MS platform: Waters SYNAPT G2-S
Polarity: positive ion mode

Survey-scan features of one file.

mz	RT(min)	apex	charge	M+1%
287.103	5.80	4.6e2	-	-
315.123	5.88	2.1e3	-	-
153.128	5.88	1.6e3	-	-
236.169	5.88	9.9e2	-	-
279.121	5.88	4.6e2	-	-
205.122	5.94	2.1e3	-	-
305.099	5.94	1.8e3	-	-
161.060	5.94	1.4e3	-	-
263.127	5.94	1.3e3	-	-
166.085	5.94	1.2e3	-	-
173.096	5.94	1.1e3	-	-
121.065	5.94	9.6e2	-	-
335.160	5.94	7.0e2	-	-
167.107	6.02	1.8e3	-	-
273.167	6.02	7.0e2	-	-
324.180	6.08	1.6e3	-	-
163.076	6.08	1.5e3	-	-
223.131	6.08	1.5e3	-	-
385.147	6.08	1.4e3	-	-
203.071	6.08	1.2e3	-	-
179.069	6.08	8.1e2	-	-
499.212	6.08	7.9e2	-	-
185.116	6.08	7.9e2	-	-
351.179	6.08	5.2e2	-	-
105.071	6.16	2.0e3	-	-
235.095	6.16	9.7e2	-	-
469.202	6.16	7.9e2	-	-
175.149	6.22	2.0e3	-	-
159.117	6.22	1.6e3	-	-
365.120	6.22	1.6e3	-	-
194.119	6.22	1.1e3	-	-
179.107	6.22	1.0e3	-	-
479.188	6.22	9.4e2	-	-
409.146	6.22	8.8e2	-	-
267.174	6.22	8.0e2	-	-
205.086	6.22	6.2e2	-	-
429.173	6.22	6.1e2	-	-
305.136	6.28	1.9e3	-	-
251.179	6.28	1.8e3	-	-
315.178	6.28	1.3e3	-	-
